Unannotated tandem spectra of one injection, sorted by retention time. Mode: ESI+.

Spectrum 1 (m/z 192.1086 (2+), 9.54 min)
mz <- c(98.0783, 101.0698, 114.0732, 127.0763, 130.0678, 145.0997, 146.0809, 156.0751, 174.0850, 192.1087)
h <- c(47, 21, 3, 22, 24, 100, 6, 14, 70, 12)

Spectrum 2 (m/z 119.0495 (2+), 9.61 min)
mz <- c(55.0552, 56.0586, 65.0394, 72.0816, 73.0849, 78.1877, 86.3624, 91.0549, 119.0496, 131.8891)
h <- c(2, 9, 13, 15, 51, 2, 2, 100, 50, 2)

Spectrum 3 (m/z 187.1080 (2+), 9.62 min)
mz <- c(70.0659, 78.0250, 78.0651, 81.5330, 85.2764, 86.3617, 89.2905, 96.2263, 116.0709, 187.1079)
h <- c(32, 4, 3, 3, 3, 3, 3, 3, 100, 26)

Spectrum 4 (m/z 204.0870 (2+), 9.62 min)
mz <- c(71.0500, 74.0243, 88.0399, 126.0553, 134.0449, 138.0550, 144.0652, 158.0814, 186.0759, 204.0855)
h <- c(19, 14, 34, 36, 100, 45, 27, 15, 45, 24)

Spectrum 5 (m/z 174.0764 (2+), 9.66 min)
mz <- c(56.0504, 70.0659, 71.0692, 86.0607, 101.0696, 114.0553, 127.0758, 128.0708, 130.0678, 174.0761)
h <- c(8, 30, 29, 22, 11, 100, 6, 27, 21, 51)

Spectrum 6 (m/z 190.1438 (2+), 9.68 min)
mz <- c(57.0708, 58.0662, 60.0817, 67.0551, 71.0499, 85.0292, 85.0654, 127.0954, 144.1384, 190.1439)
h <- c(2, 1, 10, 6, 1, 1, 7, 1, 5, 100)

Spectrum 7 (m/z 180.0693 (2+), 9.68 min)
mz <- c(56.0503, 61.0115, 73.0118, 88.0222, 102.0555, 117.0371, 134.0271, 134.0635, 163.0423, 180.0688)
h <- c(100, 29, 10, 38, 38, 43, 90, 55, 65, 84)

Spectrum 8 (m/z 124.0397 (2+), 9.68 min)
mz <- c(53.0395, 75.0762, 77.0919, 78.0346, 80.0501, 95.0494, 96.0449, 96.0529, 96.2240, 124.0395)
h <- c(1, 1, 6, 3, 14, 1, 8, 2, 1, 100)

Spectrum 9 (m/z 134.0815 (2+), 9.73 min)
mz <- c(70.0659, 74.0246, 86.3543, 88.0403, 88.0763, 94.4765, 98.0602, 116.0708, 134.0811, 138.5488)
h <- c(25, 2, 2, 2, 100, 2, 2, 10, 14, 1)

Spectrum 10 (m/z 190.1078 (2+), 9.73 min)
mz <- c(57.0708, 58.0660, 60.0816, 67.0550, 71.0499, 85.0290, 85.0655, 131.0338, 144.1384, 190.1103)
h <- c(16, 16, 97, 43, 7, 18, 60, 6, 46, 100)

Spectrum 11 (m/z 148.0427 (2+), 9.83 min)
mz <- c(60.0816, 74.0067, 84.0813, 85.0656, 88.0221, 89.0487, 102.0013, 102.0920, 120.0117, 148.0428)
h <- c(3, 78, 4, 7, 7, 5, 14, 4, 57, 100)

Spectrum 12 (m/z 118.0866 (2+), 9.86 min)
mz <- c(55.0551, 57.0582, 72.0816, 118.0866)
h <- c(16, 1, 100, 3)

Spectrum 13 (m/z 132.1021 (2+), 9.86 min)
mz <- c(54.1254, 69.0707, 71.7504, 72.0454, 77.9393, 81.7800, 86.0971, 86.3609, 132.1021, 153.8833)
h <- c(1, 9, 1, 4, 1, 1, 100, 1, 5, 1)

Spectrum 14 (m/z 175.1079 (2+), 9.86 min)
mz <- c(70.0659, 78.0193, 85.2540, 98.0601, 112.0761, 116.0710, 129.1024, 157.0968, 158.0813, 175.1078)
h <- c(100, 1, 1, 3, 95, 14, 12, 3, 4, 30)

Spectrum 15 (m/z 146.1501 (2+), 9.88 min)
mz <- c(60.0816, 87.0447)
h <- c(56, 100)

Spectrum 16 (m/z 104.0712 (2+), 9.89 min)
mz <- c(58.0660, 78.4204, 78.5094, 81.9430, 85.7082, 86.0607, 87.1006, 89.8223, 104.0714, 107.8745)
h <- c(100, 11, 11, 10, 9, 33, 26, 10, 30, 10)

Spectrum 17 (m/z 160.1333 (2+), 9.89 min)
mz <- c(55.0551, 59.0501, 60.0816, 83.0499, 96.0814, 101.0602, 114.0553, 114.0916, 142.0861, 160.1334)
h <- c(15, 3, 17, 4, 3, 18, 2, 1, 2, 100)

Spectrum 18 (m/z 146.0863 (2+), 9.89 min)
mz <- c(58.0658, 60.0817, 87.0448)
h <- c(1, 55, 100)

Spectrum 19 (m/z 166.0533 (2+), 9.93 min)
mz <- c(56.0504, 74.0244, 74.0610, 75.0270, 84.0451, 102.0555, 120.0809, 124.0479, 149.0268, 166.0533)
h <- c(33, 100, 2, 25, 2, 18, 3, 1, 18, 28)

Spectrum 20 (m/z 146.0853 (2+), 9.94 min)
mz <- c(60.0816, 87.0447)
h <- c(51, 100)

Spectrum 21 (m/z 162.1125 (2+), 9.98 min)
mz <- c(57.0343, 58.0662, 60.0817, 85.0290, 98.0605, 102.0919, 103.0394, 116.0710, 144.0666, 162.1126)
h <- c(2, 1, 12, 8, 1, 6, 11, 1, 1, 100)

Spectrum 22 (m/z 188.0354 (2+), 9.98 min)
mz <- c(71.8917, 77.9407, 81.7642, 85.5270, 85.6329, 96.0062, 121.7835, 124.0372, 143.0135, 188.0354)
h <- c(2, 3, 2, 3, 3, 9, 3, 52, 6, 100)

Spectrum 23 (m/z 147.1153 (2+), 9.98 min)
mz <- c(60.0816, 61.0850, 87.0447, 88.0480)
h <- c(59, 39, 92, 100)

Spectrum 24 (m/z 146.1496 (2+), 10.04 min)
mz <- c(58.0661, 60.0817, 87.0447)
h <- c(1, 46, 100)

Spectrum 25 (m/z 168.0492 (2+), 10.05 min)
mz <- c(56.0504, 74.0244, 75.0277, 76.0287, 77.0228, 79.0974, 79.1405, 102.0555, 151.0215, 168.0503)
h <- c(30, 100, 5, 9, 24, 3, 3, 15, 18, 22)

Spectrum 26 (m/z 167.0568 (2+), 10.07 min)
mz <- c(56.0504, 57.0538, 74.0245, 75.0217, 75.0276, 76.0305, 102.0555, 103.0590, 150.0301, 167.0567)
h <- c(25, 31, 100, 9, 70, 21, 8, 19, 24, 36)

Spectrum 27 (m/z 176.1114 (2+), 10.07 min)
mz <- c(70.0660, 71.0692, 84.0815, 87.0447, 112.0761, 113.0796, 117.0748, 130.0865, 130.1060, 176.1114)
h <- c(56, 65, 13, 14, 49, 100, 10, 28, 12, 37)

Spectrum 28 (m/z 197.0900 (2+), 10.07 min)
mz <- c(75.4998, 78.7924, 82.3540, 82.3609, 107.8882, 131.5030, 152.0683, 153.3784, 180.0629, 197.0899)
h <- c(2, 2, 2, 2, 2, 2, 68, 2, 6, 100)

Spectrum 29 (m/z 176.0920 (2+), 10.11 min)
mz <- c(70.0659, 71.0692, 84.0815, 112.0761, 113.0796, 117.0744, 130.0867, 130.1054, 158.0813, 176.0923)
h <- c(61, 69, 24, 37, 100, 12, 43, 11, 15, 64)

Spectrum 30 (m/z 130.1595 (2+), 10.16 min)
mz <- c(57.0707, 74.0973, 77.9441, 78.9116, 82.3310, 84.0452, 84.0814, 86.2895, 107.8770, 130.1593)
h <- c(17, 15, 2, 2, 2, 2, 5, 2, 2, 100)

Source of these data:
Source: Homo sapiens
Acquired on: Thermo Q Exactive HF hybrid Orbitrap
Preparation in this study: Stool polar metabolite extraction at 10 mg/mL; HILIC (SeQuant ZIC-pHILIC) LC-MS/MS on Thermo Q Exactive HF with data-dependent acquisition.
Time: infancy
Clinical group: not peanut allergic (tolerant)
Material: feces
This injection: allergic infant: Tolerant infant; chromatography: HILIC; SeQuant ZIC-pHILIC (150 x 2.1 mm,5um)
Project: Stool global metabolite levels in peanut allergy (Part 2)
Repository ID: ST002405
